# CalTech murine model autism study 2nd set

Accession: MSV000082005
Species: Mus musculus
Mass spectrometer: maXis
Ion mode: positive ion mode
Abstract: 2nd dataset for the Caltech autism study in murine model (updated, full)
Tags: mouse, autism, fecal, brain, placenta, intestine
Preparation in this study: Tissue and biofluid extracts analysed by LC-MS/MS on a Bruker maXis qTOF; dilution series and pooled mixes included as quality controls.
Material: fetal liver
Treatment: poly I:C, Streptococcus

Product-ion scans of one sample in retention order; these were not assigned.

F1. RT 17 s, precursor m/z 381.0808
above 25% of base peak: m/z 381.0809
5-25%: m/z 379.1202
below 5%: m/z 84.0402; 90.0575; 112.0464; 113.0541; 116.0679; 118.0869; 130.0870; 137.0445; 149.0521; 203.0482; 206.0569; 217.0710; 231.0667; 236.0728; 244.0870; 266.0835; 267.1436; 363.1788; 364.1173; 379.0506

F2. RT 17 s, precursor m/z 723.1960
above 25% of base peak: m/z 381.0801
5-25%: m/z 365.1078; 379.1222; 382.0838; 383.0822

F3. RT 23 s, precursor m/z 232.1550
above 25% of base peak: m/z 85.0281; 232.1562
5-25%: m/z 144.0988; 173.0828; 191.0442; 209.0594
below 5%: m/z 104.0669; 126.0388; 134.1011; 143.8291; 154.0891; 161.0294; 163.0069; 176.0013; 179.0376; 189.0059; 190.9654; 204.9994; 207.0172; 216.0489; 216.0742; 223.0194

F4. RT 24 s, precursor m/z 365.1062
above 25% of base peak: m/z 152.0578; 365.1073
below 5%: m/z 97.0279; 99.1173; 111.0440; 113.0383; 123.0543; 137.0717; 180.0816; 187.0486; 188.0697; 211.0129; 218.9803; 222.1020; 225.0092; 241.0258; 262.9553; 270.0724; 272.6974; 321.0607; 347.0956; 363.1254

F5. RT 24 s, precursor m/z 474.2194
above 25% of base peak: m/z 132.1015
5-25%: m/z 86.0955; 130.0520; 133.1039
below 5%: m/z 325.1137; 454.1637; 474.2194

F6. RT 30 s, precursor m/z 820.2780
above 25% of base peak: m/z 145.0513; 163.0611; 325.1107; 487.1629
5-25%: m/z 79.9019; 85.0267; 127.0392; 132.0989; 136.0671; 146.0511; 163.0264; 248.0540; 288.0705; 289.1039; 328.9469; 367.9144; 456.0644; 474.2162; 525.1348; 649.1991; 659.1703; 811.2697

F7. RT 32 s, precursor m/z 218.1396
above 25% of base peak: m/z 218.1405
5-25%: m/z 85.0283; 86.0310; 117.0684; 144.1016; 159.0682; 162.0062; 174.9849; 188.0273
below 5%: m/z 138.0519

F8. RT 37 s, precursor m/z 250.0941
above 25% of base peak: m/z 136.0633; 250.0968
5-25%: m/z 82.0481; 100.0189; 136.9347; 146.0267; 166.0890; 174.0165; 183.0200; 203.0489; 222.0414; 232.0791
below 5%: m/z 97.0260; 151.0911; 204.0367; 208.9712; 214.1095; 220.9733

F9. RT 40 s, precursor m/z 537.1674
above 25% of base peak: m/z 137.0468; 269.0886
5-25%: m/z 120.0423; 136.0595; 138.0459; 169.0680; 194.0264; 207.0100; 224.9022; 245.0717; 269.0501; 271.0926; 325.1363; 352.8219; 353.0058; 367.9074; 399.1267; 448.2072; 455.0558; 535.2456; 535.6447
below 5%: m/z 194.0457

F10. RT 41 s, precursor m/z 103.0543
above 25% of base peak: m/z 103.0557
5-25%: m/z 85.0288; 88.0265; 95.0490; 97.0268

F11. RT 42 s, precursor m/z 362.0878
above 25% of base peak: m/z 136.0611
5-25%: m/z 112.9993; 119.0344; 135.0567; 143.1178; 152.0555; 199.1063; 215.0767; 250.9299; 290.9879; 325.1229; 342.1582; 362.0830
below 5%: m/z 137.0652; 138.0464; 145.0524; 163.0718; 170.0202; 178.0751; 243.0260; 288.8349; 330.0542

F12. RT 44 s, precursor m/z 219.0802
above 25% of base peak: m/z 219.0785
5-25%: m/z 116.0558; 123.0453; 128.0683; 142.0360; 143.0604; 195.0138; 200.1190; 201.0945; 202.1042; 213.9680
